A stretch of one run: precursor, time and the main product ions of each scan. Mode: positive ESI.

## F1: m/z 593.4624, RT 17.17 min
mz  Abund
211.084  451
305.068  575
307.147  970
336.223  421
367.327  613
369.203  375
374.178  476
382.356  922
410.257  453
417.487  439
424.366  430
426.412  436
443.272  609
453.230  1000
468.362  711
469.275  564
509.181  782
524.616  543
536.340  380
546.081  496
547.431  841
549.265  406
555.272  459
564.240  622
574.275  493
575.324  392
576.347  725
577.525  547

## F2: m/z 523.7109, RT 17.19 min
mz  Abund
181.053  388
221.131  375
239.115  455
253.022  436
268.262  586
270.178  376
272.337  458
276.178  379
282.261  458
283.209  1000
295.241  556
324.393  345
352.370  402
386.116  433
425.201  460
445.103  351
460.057  358
460.524  375
465.491  345
469.054  350
477.030  722
477.339  918
492.588  464
499.680  592
501.554  473
502.378  435
504.517  357
508.419  597

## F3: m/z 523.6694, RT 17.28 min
mz  Abund
238.147  416
268.259  991
283.131  596
299.147  338
306.862  374
310.147  521
365.057  305
374.094  399
378.278  697
382.382  310
469.087  314
469.994  695
472.323  530
473.332  468
479.125  421
479.326  508
482.243  1000
492.586  304
500.772  345
501.422  332
502.151  426
504.184  322
504.466  346
505.082  602
505.430  620
506.103  897
506.425  701
507.421  917

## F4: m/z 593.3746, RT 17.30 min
mz  Abund
237.134  206
269.085  143
303.180  156
313.221  247
315.173  144
337.231  348
339.297  307
340.305  131
379.464  134
413.209  134
468.303  194
469.347  171
484.339  136
493.307  132
494.085  203
511.059  141
521.334  195
548.426  161
549.326  581
552.089  168
553.117  195
559.335  236
573.473  170
574.187  141
574.534  262
576.201  182
576.542  567
591.448  1000

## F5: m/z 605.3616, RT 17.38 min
mz  Abund
227.158  213
255.233  275
265.280  360
269.159  259
321.062  223
322.175  242
345.241  208
434.233  223
437.279  248
452.398  384
489.121  370
517.458  447
518.435  351
533.415  295
559.135  210
559.371  382
560.961  220
561.438  326
567.522  279
575.612  269
576.604  247
579.528  268
586.560  1000
587.495  810
587.926  263
588.515  985
596.574  372
603.397  610

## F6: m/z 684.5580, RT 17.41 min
mz  Abund
355.064  191
426.467  37
429.043  575
430.042  190
638.368  36
648.482  52
649.602  54
664.352  37
666.620  1000
667.599  518
674.629  36
679.557  62
681.560  32
682.536  347

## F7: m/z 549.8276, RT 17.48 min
mz  Abund
170.021  267
173.084  312
221.144  240
261.253  439
274.335  507
281.148  270
284.272  286
294.213  244
295.295  651
297.241  383
323.147  240
351.037  381
383.022  276
393.178  260
408.298  283
422.340  368
461.428  255
462.542  1000
500.179  243
507.929  275
514.616  385
527.556  425
530.397  496
530.566  416
531.478  435
532.489  452
537.900  346
539.274  255

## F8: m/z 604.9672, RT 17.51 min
mz  Abund
265.088  238
291.116  238
295.304  258
353.219  313
391.329  284
396.474  332
407.190  347
489.006  247
489.262  327
555.740  372
561.429  289
562.511  295
571.678  263
572.174  255
573.054  287
578.710  253
579.122  299
581.691  300
582.378  511
585.368  925
586.427  743
587.330  469
592.220  327
596.087  265
597.209  244
598.459  246
601.996  309
603.435  1000

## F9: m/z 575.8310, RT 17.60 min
mz  Abund
223.245  213
239.197  511
245.165  276
251.090  279
301.170  221
314.281  356
319.239  1000
340.264  258
357.195  366
377.178  205
397.259  237
419.069  309
432.366  191
461.223  366
473.429  187
492.147  338
501.542  346
514.041  240
515.946  180
529.114  202
531.091  226
532.929  207
534.389  224
536.835  237
552.250  274
553.022  269
556.241  283
558.389  478

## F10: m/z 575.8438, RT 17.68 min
mz  Abund
175.143  259
194.147  308
205.206  262
211.035  281
239.233  282
245.290  364
249.194  316
251.039  334
263.176  472
269.235  229
280.178  262
313.268  583
319.285  1000
326.203  320
393.169  458
396.242  279
423.991  711
452.240  236
458.116  211
461.226  400
464.272  225
478.210  221
530.106  406
534.740  281
547.581  212
553.092  283
554.760  317
573.420  275

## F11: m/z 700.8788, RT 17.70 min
mz  Abund
664.605  151
665.573  90
682.619  1000
683.579  549
684.622  84

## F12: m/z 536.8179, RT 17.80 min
mz  Abund
264.288  243
265.274  57
272.248  73
282.348  38
506.402  120
507.411  76
508.398  31
518.499  1000
519.439  446
520.461  129

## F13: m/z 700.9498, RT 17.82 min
mz  Abund
282.305  30
646.526  35
664.632  156
665.589  68
682.609  1000
683.552  476
684.544  70

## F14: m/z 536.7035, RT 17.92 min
mz  Abund
254.301  41
264.209  241
265.198  90
272.210  65
438.003  51
439.126  72
506.378  124
506.587  65
507.517  43
511.180  36
512.838  31
517.428  32
518.458  1000
519.060  35
519.442  284
520.439  85

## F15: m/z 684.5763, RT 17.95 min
mz  Abund
282.221  40
417.085  40
648.556  103
649.531  43
666.625  1000
667.324  92
667.654  264
668.646  75

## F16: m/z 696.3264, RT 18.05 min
mz  Abund
240.047  177
268.106  237
310.150  616
336.044  300
338.116  277
368.053  146
381.086  147
384.205  256
406.312  199
411.205  201
429.816  156
430.191  914
431.271  133
458.192  1000
459.168  414
474.727  143
509.709  120
539.309  113
553.307  153
560.022  125
593.834  117
596.431  133
599.398  294
648.320  152
668.430  139
676.640  176
679.414  224
686.103  123

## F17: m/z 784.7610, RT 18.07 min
mz  Abund
374.178  549
392.116  580
447.086  438
459.210  406
511.199  1000
511.384  543
512.326  451
528.144  499
529.444  571
539.022  406
545.101  575
593.869  542
600.237  519
601.521  936
623.522  469
678.647  539
716.053  497
736.556  388
739.335  680
740.178  417
744.519  385
747.392  386
759.741  385
760.118  429
764.303  399
766.771  551
767.119  474
767.307  459

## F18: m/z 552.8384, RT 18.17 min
mz  Abund
326.125  95
361.835  1000
362.821  166
455.172  120
472.491  100
473.256  140
477.829  139
491.051  137
491.698  153
492.181  188
492.919  83
493.679  218
494.182  100
494.760  116
495.235  85
496.121  126
497.201  131
497.765  116
498.245  98
507.057  118
508.448  78
509.179  101
514.704  77
521.483  132
523.755  97
534.853  97
536.544  122
538.553  99

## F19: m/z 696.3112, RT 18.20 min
mz  Abund
310.207  441
336.086  409
338.203  728
402.131  461
410.080  671
410.934  270
430.117  1000
431.100  326
431.959  235
453.249  275
458.153  557
458.279  204
459.213  403
491.740  188
517.366  219
553.553  229
566.397  322
599.471  671
635.726  209
636.659  229
637.561  234
650.769  239
653.965  310
666.179  265
666.544  244
675.023  186
679.232  383
685.962  290

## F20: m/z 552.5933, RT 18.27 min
mz  Abund
244.075  240
326.235  342
359.932  239
360.839  75
361.839  1000
362.867  189
473.140  90
479.797  120
490.862  137
491.184  103
491.357  111
491.935  299
492.516  112
493.085  199
493.464  173
493.928  84
494.306  78
495.708  294
496.005  91
496.666  127
503.341  106
521.357  127
522.571  102
523.163  101
523.663  232
524.163  101
524.960  80
536.241  101

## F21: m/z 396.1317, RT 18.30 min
mz  Abund
199.105  184
213.196  172
218.241  119
227.990  123
237.082  159
244.213  119
251.072  283
253.224  696
254.174  382
268.176  116
269.089  720
270.225  139
271.249  672
281.242  154
310.082  112
311.199  539
312.166  214
314.185  302
337.215  240
338.203  157
363.326  1000
364.250  310
376.290  601
376.842  140
377.338  241
378.286  663
379.234  565
382.280  157

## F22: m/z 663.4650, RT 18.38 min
mz  Abund
387.460  53
489.267  63
490.498  75
491.797  63
493.281  55
495.284  130
496.233  61
551.254  726
552.267  292
553.273  101
564.454  44
602.647  44
604.399  81
606.880  56
607.294  1000
607.516  126
608.292  336
609.011  49
609.367  81
615.707  49
625.709  89
636.161  93
647.353  62
648.205  55
649.299  47
655.791  51
657.147  46
661.693  43

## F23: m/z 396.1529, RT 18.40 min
mz  Abund
134.109  148
143.054  131
170.053  158
185.054  145
211.993  179
224.153  174
237.099  204
239.103  124
251.120  227
253.140  1000
254.185  207
268.102  235
269.158  409
270.214  172
271.187  434
279.135  128
296.046  158
299.129  191
311.275  461
312.249  181
337.320  289
363.367  572
364.179  398
364.294  156
376.216  563
377.300  839
378.296  500
379.386  277

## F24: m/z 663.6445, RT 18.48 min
mz  Abund
439.115  36
472.212  34
476.448  40
492.544  105
492.811  41
495.153  132
495.870  42
496.213  41
498.338  35
500.932  40
523.860  37
536.022  35
551.268  516
552.281  250
571.960  39
586.023  34
606.244  79
606.804  70
607.342  1000
607.963  47
608.318  424
609.246  60
617.301  63
633.365  53
634.585  55
647.298  137
648.236  90
660.460  36

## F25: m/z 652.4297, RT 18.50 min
mz  Abund
244.108  200
440.186  206
441.227  82
538.397  68
547.209  67
551.705  67
552.064  52
552.715  1000
553.669  281
563.929  52
572.801  54
573.477  66
573.991  101
574.363  98
575.630  58
576.256  46
579.471  69
580.646  47
592.246  45
594.900  54
607.706  81
612.868  84
624.775  59
634.243  90
637.951  111
638.466  110
638.974  100
647.866  48

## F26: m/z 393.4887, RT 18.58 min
mz  Abund
171.119  144
188.159  122
195.037  133
199.081  188
211.037  211
215.120  94
224.085  92
242.209  169
249.140  186
250.897  98
251.235  374
265.101  150
267.213  171
268.115  1000
269.243  346
278.960  110
293.232  159
296.196  104
311.183  220
312.241  97
314.117  106
335.218  153
372.190  104
375.336  152
376.300  698
377.238  281
378.240  106
388.178  91

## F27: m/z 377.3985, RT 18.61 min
mz  Abund
107.087  114
151.053  108
155.072  127
157.117  300
159.043  509
160.147  108
169.118  335
170.115  122
171.018  169
172.216  305
191.924  119
197.060  317
203.166  163
209.064  190
211.174  167
213.123  108
221.099  160
251.143  1000
252.160  200
252.741  173
293.175  343
294.209  147
320.862  177
332.074  308
334.210  195
335.909  126
362.022  107
375.025  127

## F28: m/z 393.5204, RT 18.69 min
mz  Abund
197.122  131
199.147  169
210.178  94
215.117  147
249.115  136
251.059  223
264.147  94
265.146  130
267.135  482
268.121  1000
269.178  442
281.209  123
293.159  150
295.147  109
307.109  118
309.170  368
310.115  100
311.143  176
323.197  246
324.366  125
337.272  118
363.928  104
370.868  117
375.238  254
375.934  163
376.290  588
377.312  485
380.210  201

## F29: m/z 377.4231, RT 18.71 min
mz  Abund
119.138  87
136.111  92
157.074  100
159.203  152
171.115  345
197.217  148
209.077  102
211.173  134
232.979  131
235.089  83
237.241  55
250.104  99
251.137  1000
252.116  91
253.084  332
262.147  72
293.208  128
305.272  88
308.306  72
318.866  97
319.338  172
320.179  63
358.397  71
359.113  158
363.272  176
373.929  54
374.991  80
375.368  80

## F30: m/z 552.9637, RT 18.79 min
mz  Abund
281.959  323
307.787  324
326.239  312
327.264  316
331.303  306
338.084  327
361.825  1000
367.055  327
411.178  274
455.132  309
463.777  390
476.085  292
480.501  432
490.819  699
491.373  605
492.901  284
493.221  487
494.187  274
495.035  418
495.223  513
496.651  716
499.180  348
501.023  399
501.661  381
503.684  330
523.482  382
534.125  524
551.147  461

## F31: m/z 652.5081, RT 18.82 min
mz  Abund
227.138  95
244.085  520
382.241  123
427.232  138
440.197  254
441.257  158
501.524  130
517.053  120
552.455  104
552.731  1000
553.647  109
554.085  88
556.459  130
560.678  130
562.871  88
571.365  103
571.971  97
574.340  127
574.697  154
585.148  89
587.953  224
591.678  120
592.255  140
606.768  295
626.461  149
632.616  88
638.169  115
638.860  198

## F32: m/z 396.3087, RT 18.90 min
mz  Abund
146.991  323
157.090  407
159.136  320
211.046  443
230.087  575
237.928  325
253.171  918
254.271  289
265.085  366
267.190  403
270.202  365
271.198  413
273.178  474
311.178  277
312.084  348
325.196  460
336.150  373
337.222  956
338.224  635
350.123  272
351.179  268
363.346  757
374.190  428
377.260  577
378.206  1000
378.387  298
379.171  348
391.840  425

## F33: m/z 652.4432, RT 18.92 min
mz  Abund
244.120  657
388.897  121
440.087  610
440.301  232
441.203  187
466.835  149
494.929  122
518.778  119
552.652  1000
553.335  98
553.711  115
554.991  96
573.511  152
576.054  94
579.985  140
589.076  113
592.928  121
606.754  250
607.584  132
612.460  105
624.275  240
624.897  103
630.465  123
633.482  105
636.321  216
641.772  119
642.335  221
643.895  116

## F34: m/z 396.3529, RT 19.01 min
mz  Abund
158.150  365
199.069  141
226.123  168
243.950  328
251.141  184
253.144  673
254.090  180
269.088  123
271.197  570
306.991  130
310.156  197
311.260  234
324.209  127
327.116  187
335.115  117
336.091  243
336.997  140
337.250  473
338.253  388
340.328  151
351.084  121
354.157  209
363.311  836
372.866  168
373.895  306
377.299  1000
378.273  405
381.309  292

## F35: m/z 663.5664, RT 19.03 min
mz  Abund
301.116  63
382.448  78
417.212  64
493.438  95
495.197  231
496.260  95
498.220  59
511.998  64
523.431  57
523.930  66
542.480  67
551.266  839
552.218  292
607.302  1000
607.432  177
607.827  67
608.286  261
616.042  92
616.913  84
618.880  67
624.772  61
642.868  54
644.259  135
646.212  139
647.322  127
648.116  70
648.319  106
658.303  70

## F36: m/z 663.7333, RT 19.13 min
mz  Abund
493.116  52
495.181  183
495.441  204
496.210  77
498.054  114
523.491  74
550.524  81
551.241  805
552.211  406
607.307  1000
608.022  132
608.279  333
609.326  208
644.584  75
662.212  101

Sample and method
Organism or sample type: Fungi
Instrument: amaZon X
Study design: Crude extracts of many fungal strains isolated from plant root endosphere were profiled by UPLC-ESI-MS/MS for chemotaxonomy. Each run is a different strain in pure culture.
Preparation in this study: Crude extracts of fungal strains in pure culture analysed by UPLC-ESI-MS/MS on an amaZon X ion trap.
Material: crude extract of pure fungal culture
Method: UPLC-ESI-MS/MS, amaZon X
Setting: root endosphere isolate
Dataset: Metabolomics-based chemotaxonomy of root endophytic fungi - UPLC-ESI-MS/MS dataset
